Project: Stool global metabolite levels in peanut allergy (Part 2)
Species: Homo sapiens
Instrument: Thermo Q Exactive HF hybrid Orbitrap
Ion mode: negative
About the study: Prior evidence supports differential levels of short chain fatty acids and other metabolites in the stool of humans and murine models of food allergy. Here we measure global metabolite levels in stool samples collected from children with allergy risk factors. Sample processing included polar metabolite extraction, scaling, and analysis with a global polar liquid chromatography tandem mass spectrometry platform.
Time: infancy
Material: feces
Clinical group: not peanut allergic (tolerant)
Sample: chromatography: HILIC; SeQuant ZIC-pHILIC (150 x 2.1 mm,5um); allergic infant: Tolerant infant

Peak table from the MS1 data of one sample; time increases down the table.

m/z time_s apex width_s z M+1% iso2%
185.154 182 1.4e5 10 - - -
225.113 182 1.1e5 11 - - -
345.211 182 9.9e4 11 - - -
505.317 182 9.1e4 24 - - -
205.098 182 9.0e4 14 - - -
363.218 182 9.0e4 7 - - -
585.310 182 8.9e4 16 - - -
260.125 182 8.4e4 9 - - -
107.886 182 5.0e4 12 - - -
226.050 184 2.2e5 18 - - -
171.098 184 1.5e5 9 - - -
228.118 184 1.4e5 16 - - -
276.138 184 1.4e5 21 - - -
204.126 184 1.3e5 13 - - -
273.178 184 1.3e5 22 - - -
410.200 184 1.1e5 16 - - -
465.285 184 1.0e5 28 - - -
284.199 184 8.8e4 24 - - -
503.338 184 7.7e4 17 - - -
265.108 184 6.7e4 15 - - -
275.194 186 2.3e5 21 - - -
356.256 186 1.5e5 14 - - -
523.364 186 1.5e5 29 - - -
167.107 186 1.3e5 11 - - -
387.254 186 1.2e5 18 - - -
353.234 186 1.1e5 18 - - -
260.153 186 1.1e5 20 - - -
298.145 186 1.0e5 10 - - -
451.216 186 7.7e4 11 - - -
267.663 186 7.7e4 11 - - -
300.149 186 7.4e4 22 - - -
431.191 186 6.3e4 20 - - -
373.275 186 6.1e4 13 - - -
226.157 187 3.0e5 18 2 38 -
204.596 187 2.7e5 16 - - -
232.112 187 1.9e5 18 - - -
227.165 187 1.4e5 11 - - -
169.123 187 1.4e5 16 - - -
166.054 187 1.4e5 21 - - -
923.412 187 1.1e5 26 - - -
